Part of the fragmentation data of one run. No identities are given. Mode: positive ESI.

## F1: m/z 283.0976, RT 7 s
109.0539; I=55 | 155.1036; I=61 | 163.1421; I=55 | 167.0445; I=58 | 169.1766; I=57 | 185.1048; I=65 | 213.2405; I=54 | 221.0944; I=74 | 225.0609; I=52 | 227.1191; I=72 | 237.2102; I=61 | 238.2850; I=51 | 240.1942; I=52 | 242.0829; I=152 | 247.1881; I=248 | 253.9710; I=90 | 256.0987; I=238 | 265.1963; I=1000

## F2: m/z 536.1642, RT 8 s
147.0654; I=48 | 149.0446; I=588 | 167.0552; I=122 | 221.0837; I=118 | 223.0631; I=112 | 239.0943; I=63 | 281.0508; I=777 | 299.0613; I=1000 | 326.9654; I=66 | 341.0172; I=117 | 344.9757; I=249 | 359.0277; I=146 | 415.0360; I=472

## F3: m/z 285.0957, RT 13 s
124.9998; I=14 | 128.9536; I=19 | 160.9762; I=17 | 175.0103; I=14 | 175.0285; I=12 | 191.0237; I=22 | 193.0219; I=125 | 200.0693; I=19 | 201.0690; I=11 | 203.0176; I=29 | 222.9684; I=19 | 241.0954; I=258 | 242.0709; I=11 | 244.0861; I=13 | 256.0989; I=121 | 285.0956; I=1000

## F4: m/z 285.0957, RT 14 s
186.8836; I=59 | 201.0769; I=86 | 211.1695; I=48 | 214.0276; I=51 | 225.1073; I=61 | 227.1970; I=49 | 240.2142; I=113 | 241.0724; I=851 | 242.1569; I=78 | 243.0567; I=93 | 244.0127; I=148 | 248.9491; I=66 | 256.0376; I=1000 | 257.2053; I=55 | 266.2762; I=52 | 267.1816; I=372 | 268.1690; I=106 | 281.1517; I=48

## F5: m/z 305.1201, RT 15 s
128.9535; I=96 | 164.9302; I=50 | 191.0240; I=73 | 193.0219; I=50 | 206.9772; I=65 | 233.0578; I=43 | 234.0620; I=103 | 234.0894; I=145 | 234.1968; I=67 | 246.9693; I=44 | 261.1045; I=83 | 262.2296; I=51 | 281.9547; I=1000 | 291.9499; I=201

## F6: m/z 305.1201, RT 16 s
129.1093; I=93 | 137.0715; I=185 | 191.1045; I=169 | 218.9803; I=648 | 233.1563; I=323 | 234.0874; I=955 | 235.2686; I=105 | 245.2429; I=223 | 247.2142; I=158 | 248.1743; I=107 | 259.2542; I=158 | 260.2396; I=228 | 261.1350; I=506 | 262.1609; I=565 | 263.9904; I=214 | 277.3203; I=147 | 287.1888; I=1000 | 288.2282; I=432

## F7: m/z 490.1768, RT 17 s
361.1174; I=259 | 382.1795; I=393 | 385.2662; I=231 | 403.0141; I=401 | 404.9254; I=401 | 406.1153; I=499 | 409.3885; I=450 | 418.9092; I=411 | 427.2780; I=633 | 428.3884; I=221 | 431.4166; I=251 | 433.0946; I=333 | 445.3409; I=237 | 446.0130; I=695 | 447.2525; I=631 | 463.2148; I=641 | 472.3030; I=1000 | 473.2304; I=499

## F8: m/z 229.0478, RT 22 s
156.9350; I=56 | 169.0282; I=72 | 185.0082; I=189 | 188.0087; I=214 | 193.0410; I=54 | 211.1904; I=130 | 211.9980; I=1000

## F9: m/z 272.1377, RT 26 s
98.9754; I=139 | 158.0221; I=57 | 184.0375; I=40 | 185.0452; I=44 | 186.0533; I=59 | 212.0688; I=1000 | 228.0878; I=250 | 229.0471; I=40 | 229.0956; I=726 | 272.1378; I=342

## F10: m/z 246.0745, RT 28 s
158.0221; I=71 | 186.0534; I=142 | 201.0166; I=89 | 203.0323; I=1000 | 246.0745; I=646

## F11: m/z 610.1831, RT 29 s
149.0447; I=157 | 221.0840; I=276 | 239.0943; I=119 | 266.9987; I=59 | 281.0508; I=161 | 285.0094; I=310 | 299.0616; I=196 | 344.9764; I=55 | 355.0695; I=1000 | 400.9847; I=112 | 415.0361; I=83 | 418.9948; I=70 | 425.3262; I=46

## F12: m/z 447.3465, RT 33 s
141.1297; I=830 | 149.0626; I=58 | 288.0030; I=70 | 289.1233; I=1000 | 289.9985; I=42 | 307.1762; I=403 | 343.0852; I=84 | 384.2040; I=54 | 387.1714; I=89 | 420.3871; I=41 | 429.3687; I=95 | 430.1800; I=74 | 431.1082; I=760

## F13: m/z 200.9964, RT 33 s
100.9568; I=108 | 115.9803; I=86 | 118.9673; I=206 | 125.9722; I=150 | 133.9908; I=90 | 136.9540; I=73 | 139.9878; I=115 | 140.9957; I=125 | 142.0035; I=596 | 157.0269; I=891 | 159.0062; I=446 | 159.9700; I=1000 | 160.0138; I=329 | 170.0096; I=130 | 173.9931; I=154 | 175.0374; I=85 | 177.9804; I=273 | 185.0329; I=119

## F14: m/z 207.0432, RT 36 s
99.0699; I=122 | 105.1064; I=103 | 111.1109; I=150 | 123.1502; I=152 | 125.0026; I=98 | 140.1567; I=74 | 147.0023; I=128 | 149.1682; I=193 | 151.0941; I=99 | 161.1886; I=235 | 163.1204; I=289 | 164.0777; I=117 | 165.0493; I=71 | 166.0429; I=716 | 171.0417; I=78 | 179.0339; I=104 | 189.1605; I=1000 | 190.0380; I=74

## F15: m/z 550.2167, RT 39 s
149.0448; I=462 | 167.0545; I=102 | 221.0839; I=1000 | 225.0426; I=459 | 239.0944; I=461 | 281.0509; I=230 | 295.1026; I=204 | 299.0615; I=234 | 355.0698; I=127 | 369.1227; I=107

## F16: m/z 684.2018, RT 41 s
149.0446; I=343 | 221.0841; I=358 | 223.0641; I=57 | 225.0427; I=257 | 239.0946; I=174 | 281.0509; I=102 | 285.0095; I=242 | 299.0613; I=104 | 341.0175; I=676 | 355.0695; I=575 | 359.0282; I=1000 | 400.9828; I=88 | 429.0877; I=281 | 475.0011; I=47

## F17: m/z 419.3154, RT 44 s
85.0741; I=147 | 127.1234; I=650 | 148.9796; I=123 | 274.0005; I=42 | 275.0655; I=1000 | 289.0967; I=52 | 293.2032; I=312 | 342.4160; I=41 | 356.3449; I=40 | 358.8688; I=61 | 374.1514; I=87 | 374.8858; I=75 | 377.9013; I=77 | 383.2266; I=88 | 401.1922; I=175 | 402.0216; I=60

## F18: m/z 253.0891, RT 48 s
97.0159; I=49 | 111.1348; I=73 | 121.1348; I=49 | 123.1005; I=92 | 137.0637; I=75 | 147.1510; I=50 | 149.1422; I=91 | 174.9791; I=46 | 193.1380; I=75 | 195.0651; I=278 | 197.1631; I=94 | 207.1823; I=117 | 209.0513; I=465 | 211.2407; I=130 | 211.9558; I=98 | 217.1206; I=177 | 235.1416; I=1000 | 236.1559; I=88

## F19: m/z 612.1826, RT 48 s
149.0449; I=246 | 151.0409; I=66 | 221.0843; I=335 | 223.0803; I=108 | 239.0951; I=139 | 241.0921; I=66 | 281.0498; I=116 | 285.0097; I=259 | 286.0094; I=103 | 287.0067; I=184 | 299.0604; I=195 | 301.0590; I=138 | 355.0697; I=633 | 356.0706; I=308 | 357.0673; I=1000 | 402.9839; I=126 | 417.0319; I=68 | 420.9931; I=98

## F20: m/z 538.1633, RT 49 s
149.0447; I=934 | 151.0416; I=222 | 167.0554; I=156 | 221.0838; I=158 | 223.0643; I=135 | 281.0505; I=691 | 282.0512; I=281 | 283.0481; I=779 | 299.0616; I=854 | 300.0618; I=418 | 301.0586; I=1000 | 328.9629; I=89 | 343.0146; I=115 | 346.9738; I=287 | 361.0256; I=223 | 415.0372; I=94 | 416.0370; I=119 | 417.0345; I=904

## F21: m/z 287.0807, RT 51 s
97.0050; I=42 | 177.0673; I=1000 | 205.0478; I=217 | 227.0301; I=58 | 287.0806; I=385

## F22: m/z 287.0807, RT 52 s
176.9880; I=1000 | 205.0689; I=387 | 223.0547; I=62 | 227.0034; I=590 | 229.1175; I=42 | 241.2701; I=46 | 246.0416; I=71 | 269.1559; I=157

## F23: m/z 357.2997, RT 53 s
113.0401; I=127 | 115.0212; I=469 | 133.0471; I=192 | 179.1481; I=44 | 180.9544; I=98 | 227.0982; I=161 | 245.1346; I=1000 | 298.6744; I=61 | 312.0552; I=43 | 313.0876; I=63 | 314.0192; I=62 | 315.7490; I=327 | 316.8655; I=136 | 339.1537; I=159 | 340.0448; I=43

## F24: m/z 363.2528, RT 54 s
99.1000; I=307 | 148.9984; I=225 | 205.0708; I=150 | 247.0493; I=1000 | 261.1754; I=48 | 265.0459; I=142 | 303.1008; I=45 | 321.8942; I=70 | 345.0118; I=181 | 346.0066; I=96

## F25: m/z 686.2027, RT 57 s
341.0278; I=86 | 341.9713; I=46 | 343.0221; I=84 | 355.1299; I=137 | 357.0978; I=105 | 371.1456; I=50 | 429.0658; I=422 | 430.0840; I=311 | 431.0720; I=1000 | 668.3054; I=68 | 669.3835; I=40

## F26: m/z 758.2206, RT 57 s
149.0445; I=596 | 167.0557; I=128 | 221.0837; I=381 | 225.0422; I=385 | 229.7855; I=56 | 239.0937; I=183 | 281.0505; I=885 | 285.0101; I=134 | 299.0610; I=1000 | 341.0172; I=367 | 344.9753; I=175 | 355.0684; I=425 | 356.8871; I=64 | 359.0275; I=664 | 415.0365; I=609 | 429.0907; I=105 | 509.0076; I=65 | 588.7628; I=65

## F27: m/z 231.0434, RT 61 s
127.0327; I=182 | 162.0074; I=113 | 165.1315; I=80 | 171.1195; I=102 | 174.0037; I=111 | 175.0725; I=143 | 186.0596; I=115 | 187.1458; I=445 | 188.1106; I=100 | 189.0309; I=106 | 189.9777; I=530 | 195.0483; I=220 | 199.2525; I=58 | 200.0086; I=114 | 203.1880; I=71 | 204.1971; I=132 | 213.1779; I=833 | 214.1161; I=1000

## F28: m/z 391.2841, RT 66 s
71.0812; I=120 | 113.0602; I=390 | 148.9257; I=1000 | 166.9988; I=212 | 261.0331; I=264 | 279.0767; I=979

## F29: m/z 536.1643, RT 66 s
147.0656; I=50 | 149.0447; I=600 | 167.0551; I=115 | 221.0840; I=128 | 223.0631; I=127 | 239.0945; I=53 | 281.0509; I=840 | 299.0615; I=1000 | 326.9648; I=68 | 341.0173; I=113 | 344.9760; I=250 | 359.0280; I=154 | 415.0363; I=496

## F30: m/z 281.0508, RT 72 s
91.1005; I=10 | 103.0384; I=11 | 104.9923; I=48 | 177.0379; I=13 | 221.1393; I=83 | 238.9718; I=22 | 265.0180; I=19 | 281.0510; I=1000

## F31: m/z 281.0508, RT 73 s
105.0325; I=99 | 137.1492; I=51 | 167.1238; I=45 | 183.1870; I=80 | 207.1122; I=52 | 221.0914; I=117 | 223.8571; I=70 | 235.2346; I=77 | 236.2828; I=60 | 237.0594; I=75 | 239.1848; I=105 | 240.0258; I=201 | 245.1834; I=190 | 263.1760; I=1000

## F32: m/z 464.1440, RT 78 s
401.2206; I=65 | 419.2907; I=356 | 446.3115; I=209 | 447.0790; I=1000 | 447.8024; I=47 | 448.6985; I=42

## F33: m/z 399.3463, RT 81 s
111.0994; I=64 | 127.0254; I=43 | 129.0351; I=155 | 255.1657; I=1000 | 273.2833; I=233 | 299.2329; I=150 | 381.1666; I=76 | 381.9533; I=45

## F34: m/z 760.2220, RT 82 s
280.9732; I=1000 | 281.9446; I=361 | 282.9352; I=470 | 341.0207; I=175 | 342.0849; I=163 | 342.9811; I=178 | 355.0399; I=280 | 357.1254; I=119 | 416.0124; I=76 | 429.1348; I=502 | 430.1730; I=172 | 431.0995; I=482 | 503.0829; I=389 | 504.0804; I=531 | 505.0463; I=908 | 575.4007; I=250 | 742.7035; I=285 | 743.4321; I=166

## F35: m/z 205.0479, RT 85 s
144.9968; I=127 | 148.9239; I=58 | 159.1497; I=73 | 161.0235; I=78 | 163.9722; I=1000 | 197.0864; I=102

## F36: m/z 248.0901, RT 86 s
188.2265; I=89 | 202.9586; I=130 | 204.0273; I=600 | 204.9837; I=1000 | 230.0827; I=160 | 231.0971; I=51

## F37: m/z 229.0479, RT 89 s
89.0828; I=73 | 115.1150; I=249 | 140.1215; I=159 | 141.1505; I=84 | 151.0181; I=73 | 153.1389; I=154 | 155.1862; I=257 | 157.0107; I=316 | 159.0812; I=82 | 169.1374; I=219 | 171.1684; I=232 | 173.1059; I=281 | 185.9749; I=103 | 187.1234; I=174 | 188.0753; I=246 | 201.2263; I=130 | 211.1099; I=1000 | 212.0898; I=591

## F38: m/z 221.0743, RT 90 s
137.0302; I=141 | 151.0164; I=49 | 161.1511; I=481 | 161.9662; I=92 | 163.1149; I=87 | 175.1289; I=71 | 175.9523; I=327 | 178.0041; I=111 | 179.0941; I=1000 | 179.9903; I=125 | 185.1367; I=73 | 203.1170; I=563 | 204.2065; I=48

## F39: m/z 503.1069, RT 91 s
220.9972; I=116 | 281.0536; I=1000 | 282.0818; I=62 | 341.1404; I=184 | 344.1089; I=129 | 375.1914; I=68 | 415.1115; I=667 | 422.2639; I=64 | 426.7990; I=57 | 440.3300; I=116 | 442.9186; I=59 | 444.0704; I=81 | 448.2601; I=117 | 459.9376; I=203 | 461.8020; I=60 | 472.9099; I=79 | 485.2162; I=131 | 486.3897; I=301

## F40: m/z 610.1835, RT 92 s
149.0449; I=157 | 221.0841; I=293 | 239.0947; I=125 | 266.9992; I=59 | 281.0511; I=143 | 285.0097; I=292 | 299.0618; I=187 | 344.9762; I=40 | 355.0698; I=1000 | 400.9841; I=115 | 415.0360; I=91 | 418.9960; I=80 | 425.3262; I=52

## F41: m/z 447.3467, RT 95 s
141.0775; I=887 | 149.0390; I=105 | 289.1241; I=1000 | 289.8614; I=55 | 307.1689; I=405 | 384.2233; I=58 | 429.3761; I=73 | 430.4919; I=86 | 431.1024; I=854

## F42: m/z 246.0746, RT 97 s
158.0221; I=67 | 186.0532; I=141 | 201.0164; I=92 | 203.0321; I=1000 | 246.0744; I=645

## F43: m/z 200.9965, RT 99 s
100.9568; I=67 | 115.9802; I=44 | 118.9673; I=109 | 125.9721; I=51 | 133.9908; I=54 | 140.9955; I=53 | 142.0034; I=265 | 157.0269; I=557 | 159.0061; I=181 | 159.9699; I=1000 | 160.0135; I=132 | 170.0095; I=70 | 173.9931; I=76 | 175.0375; I=55 | 177.9803; I=269 | 185.0328; I=82

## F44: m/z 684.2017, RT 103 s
149.0447; I=323 | 167.0554; I=46 | 221.0839; I=343 | 223.0627; I=69 | 225.0426; I=269 | 239.0939; I=152 | 281.0514; I=104 | 285.0094; I=246 | 299.0612; I=164 | 341.0178; I=698 | 355.0695; I=565 | 359.0283; I=1000 | 400.9830; I=111 | 418.9944; I=83 | 429.0879; I=319 | 475.0035; I=58

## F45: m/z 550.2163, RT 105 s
147.0659; I=51 | 149.0447; I=437 | 167.0553; I=99 | 207.0302; I=41 | 221.0841; I=1000 | 225.0425; I=462 | 239.0947; I=496 | 281.0508; I=229 | 295.1033; I=195 | 299.0618; I=256 | 313.1138; I=58 | 355.0714; I=60 | 369.1226; I=139

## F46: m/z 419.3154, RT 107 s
85.0825; I=143 | 127.0474; I=555 | 148.9857; I=117 | 275.0606; I=1000 | 293.1124; I=398 | 374.4419; I=44 | 378.1651; I=91 | 378.8085; I=53 | 401.4251; I=117

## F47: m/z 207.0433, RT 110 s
119.0473; I=56 | 123.1580; I=230 | 125.1347; I=65 | 145.1115; I=68 | 147.1160; I=216 | 149.0572; I=58 | 151.1294; I=96 | 161.0987; I=369 | 163.0763; I=455 | 165.9989; I=1000 | 171.1857; I=344 | 184.0961; I=134 | 189.1647; I=790 | 191.0366; I=84

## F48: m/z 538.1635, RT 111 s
149.0447; I=808 | 150.0431; I=87 | 151.0415; I=228 | 167.0552; I=176 | 221.0849; I=116 | 281.0509; I=650 | 282.0515; I=250 | 283.0481; I=717 | 299.0615; I=791 | 300.0617; I=324 | 301.0587; I=1000 | 343.0141; I=157 | 344.9745; I=92 | 346.9734; I=329 | 359.0286; I=80 | 361.0247; I=182 | 415.0371; I=79 | 417.0341; I=756

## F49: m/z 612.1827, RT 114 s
149.0446; I=183 | 221.0841; I=341 | 222.0838; I=85 | 223.0804; I=128 | 239.0951; I=125 | 241.0907; I=81 | 281.0510; I=127 | 285.0096; I=280 | 286.0101; I=117 | 287.0060; I=168 | 299.0620; I=169 | 301.0589; I=132 | 355.0693; I=586 | 356.0703; I=382 | 357.0672; I=1000 | 402.9833; I=129 | 417.0350; I=111 | 420.9933; I=121

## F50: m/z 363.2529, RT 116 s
99.1242; I=357 | 148.9763; I=272 | 205.1461; I=79 | 209.2191; I=60 | 247.1022; I=1000 | 265.1490; I=176 | 321.9518; I=76 | 345.2717; I=103 | 346.0651; I=74

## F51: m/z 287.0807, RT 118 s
176.9978; I=1000 | 205.0492; I=104 | 224.8769; I=51 | 227.0153; I=175 | 269.1368; I=190 | 270.1376; I=223

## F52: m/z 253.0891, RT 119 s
111.1192; I=64 | 123.1357; I=60 | 139.0786; I=51 | 147.0965; I=63 | 165.0988; I=52 | 169.0765; I=59 | 171.0302; I=96 | 177.0061; I=100 | 179.1182; I=57 | 195.1350; I=180 | 197.1249; I=166 | 207.1028; I=130 | 209.0309; I=70 | 211.1190; I=116 | 211.9338; I=57 | 217.0870; I=212 | 235.1841; I=1000 | 236.0712; I=68

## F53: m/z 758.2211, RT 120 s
149.0447; I=700 | 167.0547; I=135 | 221.0845; I=364 | 225.0431; I=358 | 229.0414; I=59 | 239.0943; I=154 | 281.0510; I=1000 | 285.0105; I=71 | 299.0618; I=889 | 315.9835; I=65 | 341.0180; I=515 | 344.9769; I=202 | 355.0700; I=493 | 359.0284; I=678 | 391.2237; I=62 | 415.0370; I=519 | 429.0899; I=126 | 528.3605; I=60

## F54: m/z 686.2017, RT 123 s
341.0002; I=57 | 342.0371; I=57 | 343.0470; I=97 | 355.1434; I=146 | 356.1620; I=69 | 357.0578; I=173 | 371.1709; I=43 | 429.1373; I=484 | 430.1152; I=431 | 431.0812; I=1000 | 669.2629; I=73

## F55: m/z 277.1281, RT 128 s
149.0557; I=70 | 157.0283; I=59 | 165.1520; I=46 | 179.1367; I=87 | 190.9749; I=224 | 193.2040; I=49 | 203.0237; I=1000 | 205.1435; I=57 | 206.0607; I=200 | 207.0937; I=41 | 230.2792; I=46 | 231.1422; I=165 | 233.0285; I=179 | 234.0608; I=224 | 236.0518; I=68 | 241.0197; I=66 | 259.2888; I=258

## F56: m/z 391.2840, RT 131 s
113.1062; I=343 | 148.9896; I=1000 | 167.0226; I=202 | 260.9695; I=181 | 279.1352; I=885

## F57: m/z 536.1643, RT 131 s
147.0655; I=57 | 149.0447; I=565 | 167.0552; I=121 | 221.0841; I=122 | 223.0632; I=102 | 225.0426; I=42 | 239.0944; I=66 | 281.0510; I=805 | 299.0615; I=1000 | 326.9659; I=62 | 341.0179; I=102 | 344.9758; I=231 | 359.0281; I=132 | 415.0363; I=440

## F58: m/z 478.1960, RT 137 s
369.1214; I=64 | 370.3705; I=45 | 371.1297; I=220 | 397.3042; I=46 | 415.3438; I=158 | 433.4254; I=139 | 459.7934; I=83 | 461.1169; I=1000

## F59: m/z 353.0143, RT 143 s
101.0769; I=85 | 114.8627; I=67 | 139.1130; I=88 | 151.1686; I=132 | 193.1674; I=150 | 194.9841; I=88 | 279.2295; I=114 | 290.1115; I=204 | 293.3198; I=182 | 295.2360; I=66 | 295.9052; I=72 | 297.1966; I=87 | 308.2774; I=146 | 311.8907; I=141 | 326.0496; I=84 | 334.3559; I=107 | 335.3359; I=1000 | 336.1856; I=71

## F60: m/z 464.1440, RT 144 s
383.2758; I=41 | 401.2517; I=151 | 419.3208; I=354 | 422.7747; I=44 | 446.3671; I=153 | 447.1659; I=1000

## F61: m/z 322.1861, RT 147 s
277.0146; I=1000 | 277.7896; I=125 | 304.2328; I=140 | 305.1187; I=49

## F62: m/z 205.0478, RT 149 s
123.0220; I=66 | 131.0902; I=44 | 144.9561; I=82 | 147.1937; I=61 | 149.1488; I=132 | 163.9853; I=1000 | 187.1503; I=125 | 188.0804; I=46

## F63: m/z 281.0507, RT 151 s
95.0856; I=19 | 96.9555; I=10 | 104.9702; I=13 | 143.0631; I=10 | 179.0929; I=22 | 221.1390; I=106 | 240.2806; I=10 | 263.1594; I=16 | 263.1985; I=17 | 265.0183; I=39 | 281.0510; I=1000

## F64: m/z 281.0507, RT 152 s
111.0782; I=49 | 137.0362; I=45 | 150.0576; I=59 | 163.1998; I=77 | 171.8279; I=49 | 179.1434; I=86 | 196.1342; I=45 | 207.0552; I=83 | 209.1732; I=48 | 221.2813; I=59 | 235.1943; I=162 | 236.1813; I=82 | 237.0504; I=54 | 240.0111; I=107 | 245.1762; I=303 | 251.0896; I=65 | 263.2739; I=1000 | 263.9319; I=122

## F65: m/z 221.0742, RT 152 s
118.9837; I=41 | 133.9741; I=8 | 137.0821; I=26 | 159.0048; I=7 | 159.9902; I=13 | 161.0305; I=25 | 161.0817; I=12 | 162.0059; I=39 | 175.9850; I=42 | 177.0480; I=14 | 179.0415; I=8 | 179.0928; I=10 | 180.0162; I=16 | 193.9942; I=10 | 203.1768; I=6 | 221.0731; I=1000

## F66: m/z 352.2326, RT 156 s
99.1200; I=73 | 101.1082; I=47 | 113.0621; I=89 | 252.0553; I=53 | 268.2062; I=45 | 279.1779; I=45 | 289.1394; I=307 | 289.9303; I=65 | 306.1265; I=50 | 307.0842; I=1000 | 307.9185; I=54 | 311.8672; I=56 | 320.0369; I=59 | 334.2248; I=616 | 335.2787; I=418

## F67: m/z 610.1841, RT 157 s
149.0448; I=179 | 221.0841; I=297 | 239.0947; I=127 | 266.9988; I=52 | 281.0511; I=162 | 285.0095; I=301 | 299.0617; I=190 | 344.9760; I=52 | 355.0696; I=1000 | 400.9847; I=121 | 415.0364; I=107 | 418.9956; I=63

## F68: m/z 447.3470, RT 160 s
99.1070; I=121 | 141.0402; I=603 | 148.9388; I=43 | 289.1104; I=915 | 307.1460; I=310 | 342.9533; I=46 | 384.2311; I=164 | 391.1514; I=68 | 402.1824; I=328 | 415.1910; I=105 | 429.4533; I=289 | 430.1927; I=654 | 431.0838; I=1000 | 431.9554; I=42

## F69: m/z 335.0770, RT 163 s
279.0857; I=110 | 281.2209; I=43 | 289.2123; I=43 | 290.1547; I=127 | 299.1829; I=300 | 316.3446; I=45 | 317.1924; I=1000

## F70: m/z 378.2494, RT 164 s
315.2662; I=46 | 322.1073; I=44 | 324.2169; I=522 | 333.2056; I=247 | 342.2126; I=908 | 346.1357; I=51 | 360.2285; I=1000 | 361.1344; I=43

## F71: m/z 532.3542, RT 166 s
375.1716; I=1000 | 431.2340; I=760 | 487.2963; I=256 | 532.3536; I=45

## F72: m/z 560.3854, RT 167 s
209.1536; I=103 | 321.3396; I=135 | 367.2407; I=94 | 375.3610; I=107 | 391.4379; I=112 | 417.3228; I=118 | 437.2950; I=102 | 479.3638; I=90 | 483.4520; I=119 | 487.3025; I=1000 | 497.3144; I=967 | 500.9313; I=110 | 515.4194; I=635 | 518.2523; I=99 | 525.5006; I=144 | 528.2469; I=188 | 542.3201; I=660 | 543.3901; I=587

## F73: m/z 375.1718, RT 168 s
263.0469; I=1000 | 319.1097; I=833 | 375.1725; I=190

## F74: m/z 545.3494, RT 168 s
427.2556; I=40 | 464.3466; I=1000 | 482.4173; I=664 | 485.3724; I=92 | 489.1572; I=75 | 499.7614; I=111 | 500.3976; I=527 | 501.3709; I=45 | 507.1736; I=44 | 526.8288; I=43 | 527.4471; I=405 | 528.4705; I=116

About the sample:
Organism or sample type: Mus musculus
Acquired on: LTQ Orbitrap Velos Pro
Sample: treatment: mock inoculation (PBS); material: lung; time: 7 days; method: lipidomics LC-MS/MS positive mode, LTQ Orbitrap Velos Pro
Dataset: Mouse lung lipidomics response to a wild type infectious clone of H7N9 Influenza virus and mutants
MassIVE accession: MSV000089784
